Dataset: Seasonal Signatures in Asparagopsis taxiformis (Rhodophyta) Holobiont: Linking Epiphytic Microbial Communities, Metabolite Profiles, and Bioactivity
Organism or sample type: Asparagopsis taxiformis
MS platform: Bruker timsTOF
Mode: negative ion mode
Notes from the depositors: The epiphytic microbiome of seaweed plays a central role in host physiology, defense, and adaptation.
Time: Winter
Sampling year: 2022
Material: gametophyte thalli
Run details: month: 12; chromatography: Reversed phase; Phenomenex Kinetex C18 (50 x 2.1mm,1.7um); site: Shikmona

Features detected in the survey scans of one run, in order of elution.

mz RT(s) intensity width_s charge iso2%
462.669 318 2.0e3 7 - -
498.584 318 2.0e3 7 - -
490.765 318 1.7e3 7 - -
261.060 321 3.6e3 29 - -
444.649 322 2.4e3 8 - -
368.718 322 1.9e3 5 - -
315.136 322 1.4e3 7 - -
331.131 323 2.2e3 9 - -
162.841 323 2.0e3 43 - -
182.989 325 1.6e3 21 - -
374.671 326 3.1e3 33 - -
546.113 326 3.0e3 8 - -
480.175 326 2.8e3 6 - -
500.125 326 2.7e3 9 - -
498.126 326 2.4e3 8 - -
160.843 327 4.3e3 43 - -
502.664 327 2.1e3 5 - -
508.658 327 1.7e3 5 - -
311.187 328 1.8e3 5 - -
372.673 330 4.1e3 37 - -
345.147 330 3.2e3 13 - -
355.151 330 2.9e3 5 - -
351.218 331 3.4e3 17 - -
370.675 331 3.0e3 34 - -
164.072 331 2.8e3 8 - -
343.249 331 2.7e3 13 - -
263.166 332 3.0e3 11 - -
365.234 332 2.9e3 14 - -
270.943 332 1.4e3 7 - -
253.097 336 1.6e3 6 - -
500.684 336 1.4e3 4 - -
434.845 336 1.3e3 19 - -
312.824 336 1.3e3 22 - -
482.741 339 2.6e3 6 - -
480.743 339 2.3e3 5 - -
223.101 339 2.2e3 6 - -
255.234 339 1.2e3 6 - -
240.833 340 1.6e3 4 - -
444.640 341 2.1e3 6 - -
574.549 341 1.8e3 5 - -
195.139 342 3.3e3 9 - -
239.129 342 2.8e3 9 - -
400.668 342 1.9e3 5 - -
140.978 343 3.1e3 159 - -
204.914 343 2.4e3 181 - -
446.639 343 1.9e3 4 - -
506.833 343 1.3e3 22 - -
315.136 344 3.7e3 7 - -
161.101 344 1.9e3 23 - -
327.136 344 1.7e3 4 - -
204.971 344 1.4e3 14 - -
367.249 345 2.0e3 11 - -
458.656 346 2.5e3 8 - -
460.655 346 1.9e3 7 - -
680.628 346 1.4e3 7 - -
674.635 346 1.4e3 6 - -
345.092 346 1.3e3 4 - -
678.630 347 2.8e3 8 - -
676.632 347 2.7e3 8 - -
406.809 347 2.2e3 18 - -
114.934 347 1.7e3 59 - -
468.659 349 2.4e3 4 - -
265.182 350 3.6e3 9 - -
431.048 350 3.2e3 7 - -
525.018 350 2.2e3 5 - -
162.960 351 2.4e3 181 - -
431.147 351 1.8e3 5 - -
408.806 351 1.7e3 15 - -
312.915 352 3.6e3 170 - -
576.682 352 3.0e3 6 - -
102.056 352 2.3e3 4 - -
574.683 352 2.2e3 5 - -
622.651 353 3.6e3 20 - -
628.646 353 3.2e3 21 - -
623.653 353 2.7e3 19 - -
369.265 353 1.6e3 10 - -
583.143 354 1.4e3 6 - -
578.595 355 3.2e3 6 - -
321.207 355 3.0e3 9 - -
580.593 356 2.6e3 4 - -
315.197 357 3.6e3 10 - -
339.218 357 3.3e3 8 - -
271.207 357 2.1e3 7 - -
165.129 357 1.9e3 7 - -
239.129 361 3.7e3 7 - -
267.197 361 2.5e3 12 - -
375.156 361 1.7e3 5 - -
166.958 362 1.4e3 10 - -
255.161 363 2.2e3 9 - -
371.281 363 2.1e3 10 - -
532.549 364 3.2e3 11 - -
370.717 364 2.7e3 6 - -
369.229 364 1.7e3 6 - -
334.211 364 1.1e3 9 - -
276.800 365 2.7e3 41 - -
413.234 367 2.6e3 7 - -
445.260 367 2.2e3 8 - -
209.155 367 2.1e3 8 - -
756.541 367 2.0e3 12 - -
602.543 368 3.3e3 5 - -
311.223 368 2.8e3 13 - -
211.170 368 2.8e3 5 - -
265.181 368 2.6e3 11 - -
347.223 369 3.2e3 16 - -
299.164 369 2.0e3 5 - -
654.491 374 4.3e3 7 - -
610.497 374 3.8e3 6 - -
614.493 374 3.7e3 7 - -
440.660 374 3.4e3 6 - -
302.749 374 3.3e3 6 - -
658.483 374 2.9e3 7 - -
222.818 374 2.8e3 6 - -
304.746 374 2.8e3 6 - -
266.808 374 2.8e3 7 - -
180.827 374 2.4e3 38 - -
184.823 375 2.2e3 93 - -
616.492 375 1.8e3 6 - -
352.213 377 3.2e3 5 - -
321.208 378 2.2e3 11 - -
114.934 379 1.9e3 19 - -
394.851 379 1.3e3 9 - -
239.025 382 1.4e3 10 - -
232.044 383 4.3e3 5 - -
353.233 383 2.4e3 6 - -
228.813 383 2.3e3 114 - -
244.906 383 1.8e3 170 - -
315.197 383 1.5e3 7 - -
262.820 383 1.1e3 6 - -
315.254 384 2.9e3 10 - -
230.812 384 1.9e3 111 - -
328.880 385 2.2e3 14 - -
350.870 385 1.3e3 16 - -
276.800 387 4.3e3 34 - -
293.212 388 4.0e3 15 - -
267.197 388 3.7e3 12 - -
549.561 388 2.0e3 4 - -
194.906 388 1.6e3 18 - -
589.032 389 3.2e3 17 - -
669.317 391 2.2e3 4 - -
185.155 392 2.7e3 6 - -
257.155 392 2.0e3 6 - -
188.905 392 1.3e3 9 - -
271.228 393 2.7e3 17 - -
299.202 393 2.6e3 13 - -
339.195 393 1.5e3 5 - -
349.238 397 2.4e3 17 - -
367.249 398 3.8e3 10 - -
544.967 398 3.3e3 7 - -
115.040 398 3.3e3 5 - -
513.078 398 3.1e3 10 - -
385.165 398 2.5e3 5 - -
465.092 398 2.3e3 5 - -
337.239 398 2.0e3 15 - -
467.090 398 1.8e3 6 - -
319.996 399 2.7e3 5 - -
431.172 399 2.4e3 5 - -
371.073 399 2.0e3 5 - -
255.234 399 1.4e3 17 - -
483.261 401 2.8e3 8 - -
411.106 402 4.3e3 7 - -
613.011 402 4.3e3 6 - -
629.471 402 3.8e3 6 - -
615.009 402 3.3e3 5 - -
627.473 402 3.2e3 5 - -
350.234 402 2.5e3 8 - -
517.070 402 1.5e3 5 - -
611.015 403 2.6e3 5 - -
559.069 404 1.6e3 4 - -
236.106 404 1.3e3 8 - -
100.986 405 1.6e3 45 - -
180.828 405 1.1e3 10 - -
321.207 407 1.5e3 4 - -
315.198 408 3.8e3 9 - -
167.145 410 1.7e3 4 - -
114.934 411 1.9e3 101 - -
457.126 414 2.4e3 9 - -
435.145 414 2.2e3 7 - -
203.181 414 2.0e3 5 - -
351.162 416 4.3e3 9 - -
507.258 416 3.2e3 7 - -
313.166 416 3.1e3 10 - -
353.234 416 2.0e3 6 - -
270.141 416 1.4e3 5 - -
433.260 418 3.5e3 12 - -
322.001 418 3.0e3 5 - -
664.993 418 2.3e3 6 - -
361.238 419 3.0e3 6 - -
301.219 419 1.6e3 13 - -
367.249 420 1.7e3 10 - -
344.828 422 3.3e3 9 - -
329.270 422 2.5e3 9 - -
559.042 423 3.6e3 6 - -
644.991 423 3.1e3 6 - -
569.030 425 3.8e3 6 - -
513.291 425 3.1e3 6 - -
381.265 425 2.7e3 6 - -
274.182 425 2.6e3 9 - -
599.249 425 2.5e3 8 - -
184.864 425 1.5e3 11 - -
277.149 427 3.2e3 6 - -
719.310 427 2.7e3 7 - -
471.142 429 2.3e3 9 - -
545.051 429 2.2e3 14 - -
449.160 429 2.1e3 7 - -
509.274 431 2.5e3 11 - -
340.286 431 2.4e3 5 - -
533.274 431 1.6e3 7 - -
489.089 431 1.5e3 10 - -
483.272 431 1.4e3 7 - -
605.355 432 4.0e3 6 - -
208.908 432 1.5e3 14 - -
579.051 433 4.1e3 5 - -
443.209 433 2.0e3 5 - -
251.202 433 1.7e3 9 - -
367.249 436 1.7e3 9 - -
565.052 437 3.4e3 4 - -
561.058 437 3.2e3 7 - -
409.263 437 1.5e3 8 - -
529.306 439 2.6e3 5 - -
411.276 440 3.0e3 14 - -
383.244 440 2.1e3 11 - -
469.282 440 1.1e3 9 - -
353.234 441 1.7e3 13 - -
262.822 441 1.3e3 16 - -
713.397 444 3.7e3 6 - -
283.229 444 2.6e3 8 - -
675.358 444 1.8e3 11 - -
379.193 445 3.4e3 9 - -
299.202 447 3.5e3 13 - -
581.066 447 2.2e3 5 - -
227.202 447 1.1e3 8 - -
653.302 448 3.4e3 5 - -
447.140 448 2.7e3 11 - -
469.123 448 2.5e3 10 - -
523.313 448 2.0e3 12 - -
457.741 448 1.8e3 9 - -
606.998 450 3.0e3 15 - -
597.329 451 4.1e3 11 - -
253.218 453 2.4e3 14 - -
188.906 453 1.4e3 47 - -
867.269 455 2.1e3 6 - -
379.168 456 2.2e3 8 - -
377.169 456 2.0e3 5 - -
401.150 456 1.8e3 9 - -
447.175 457 3.7e3 5 - -
399.152 457 2.0e3 8 - -
449.173 459 3.4e3 7 - -
419.152 459 1.7e3 48 - -
417.211 461 1.9e3 8 - -
507.108 463 2.2e3 5 - -
919.508 463 1.6e3 10 - -
140.978 463 1.2e3 10 - -
463.306 464 3.2e3 10 - -
415.148 464 2.8e3 5 - -
425.156 467 1.9e3 6 - -
487.306 468 3.8e3 14 - -
513.310 469 4.4e3 4 - -
263.165 469 3.1e3 5 - -
357.254 469 2.7e3 4 - -
447.138 469 2.5e3 10 - -
435.207 470 3.5e3 6 - -
413.291 470 2.3e3 8 - -
567.068 471 3.7e3 10 - -
563.073 471 2.7e3 8 - -
539.323 471 2.7e3 10 - -
309.244 473 3.6e3 11 - -
599.345 473 2.7e3 11 - -
433.260 473 2.6e3 5 - -
236.106 473 1.2e3 9 - -
419.280 474 3.0e3 10 - -
391.249 474 2.9e3 6 - -
394.333 474 2.3e3 9 - -
144.965 474 1.7e3 62 - -
409.296 478 2.1e3 9 - -
295.189 479 4.2e3 7 - -
383.175 479 3.2e3 14 - -
367.163 479 1.8e3 42 - -
573.326 481 2.3e3 11 - -
289.217 483 2.2e3 6 - -
323.260 484 3.2e3 11 - -
353.234 484 2.0e3 7 - -
335.222 487 3.3e3 15 - -
661.380 487 1.5e3 7 - -
637.337 489 3.0e3 6 - -
327.291 489 2.8e3 7 - -
563.055 489 2.7e3 5 - -
863.466 489 2.7e3 6 - -
253.093 489 1.4e3 8 - -
903.513 491 2.8e3 23 1 -
877.481 491 1.8e3 6 - -
429.247 493 1.5e3 64 - -
321.205 494 3.3e3 8 - -
603.009 494 2.8e3 5 - -
293.210 496 2.5e3 9 - -
493.300 497 3.2e3 9 - -
335.260 497 2.0e3 9 - -
262.822 497 1.5e3 21 - -
443.142 498 2.6e3 53 - -
653.375 498 1.5e3 16 - -
264.819 498 1.2e3 18 - -
635.227 499 3.4e3 5 - -
463.092 499 2.9e3 9 - -
485.073 499 2.8e3 9 - -
499.068 499 2.0e3 9 - -
563.016 499 1.9e3 8 - -
433.333 501 2.0e3 5 - -
279.233 501 1.3e3 8 - -
337.239 502 3.8e3 10 - -
493.357 502 3.2e3 5 - -
435.276 502 2.2e3 5 - -
535.173 503 2.4e3 10 - -
345.283 503 1.6e3 26 - -
443.181 505 3.7e3 6 - -
507.314 505 2.4e3 12 - -
172.911 505 1.1e3 17 - -
325.215 506 4.1e3 6 - -
633.528 506 3.7e3 6 - -
445.179 506 3.2e3 5 - -
495.316 506 3.1e3 8 - -
609.438 506 2.7e3 6 - -
571.514 508 3.8e3 11 - -
644.457 508 3.2e3 19 - -
547.423 508 2.5e3 10 - -
325.276 511 2.1e3 14 - -
609.529 513 3.9e3 6 - -
585.439 513 2.1e3 6 - -
885.505 513 1.3e3 10 - -
525.344 514 3.0e3 28 - -
291.234 514 2.6e3 6 - -
343.268 514 2.6e3 92 - -
431.257 514 1.6e3 8 - -
433.333 515 3.4e3 7 - -
270.252 515 1.9e3 25 - -
114.934 515 1.5e3 17 - -
686.431 517 2.9e3 13 1 -
473.332 517 2.8e3 7 - -
691.287 518 2.5e3 55 - -
631.514 518 2.1e3 11 - -
829.479 518 2.0e3 31 - -
264.820 518 1.5e3 16 - -
337.275 521 3.7e3 10 - -
871.542 521 1.8e3 7 - -
395.244 524 4.2e3 6 - -
476.210 524 2.4e3 11 - -
437.327 524 1.3e3 6 - -
679.390 525 2.5e3 6 - -
365.219 525 2.3e3 40 - -
700.447 527 1.9e3 9 - -
262.821 527 1.4e3 12 - -
341.270 529 4.2e3 7 - -
345.283 529 1.2e3 14 - -
350.306 530 4.1e3 16 - -
317.249 530 3.9e3 8 - -
467.232 530 3.6e3 64 1 -
489.190 530 1.3e3 54 - -
413.291 532 3.8e3 7 - -
677.368 532 2.6e3 11 - -
803.308 532 2.0e3 7 - -
297.244 532 1.2e3 23 - -
655.407 536 2.9e3 9 - -
236.916 536 2.7e3 33 - -
236.106 536 1.7e3 73 - -
487.192 536 1.5e3 31 - -
857.500 537 3.6e3 35 - -
355.213 537 3.6e3 11 - -
446.242 537 3.5e3 62 - -
676.272 537 2.8e3 40 - -
313.192 537 2.8e3 9 - -
897.812 537 2.1e3 9 - -
447.238 537 1.9e3 46 - -
613.560 537 1.7e3 7 - -
353.216 537 1.6e3 9 - -
443.142 537 1.1e3 18 - -
885.484 539 4.0e3 7 - -
984.408 539 3.3e3 17 - -
411.170 539 3.0e3 132 - -
666.303 539 2.1e3 28 - -
425.185 539 2.1e3 38 - -
516.289 541 3.4e3 34 - -
476.276 541 1.8e3 25 - -
899.521 541 1.5e3 7 - -
465.340 543 2.7e3 11 - -
602.446 545 3.2e3 17 - -
844.493 545 1.5e3 7 - -
859.495 545 1.4e3 11 - -
840.576 545 1.3e3 9 - -
680.319 547 3.9e3 36 1 -
489.302 547 2.5e3 7 - -
947.323 547 2.4e3 8 - -
783.472 547 1.9e3 13 - -
702.330 547 1.6e3 17 - -
679.276 547 1.2e3 15 - -
196.902 547 1.0e3 11 - -
521.335 549 1.8e3 9 - -
114.934 549 1.4e3 37 - -
668.319 549 1.3e3 21 - -
682.334 549 1.1e3 20 - -
479.357 552 3.7e3 11 - -
547.426 552 2.0e3 32 - -
575.399 554 3.4e3 11 - -
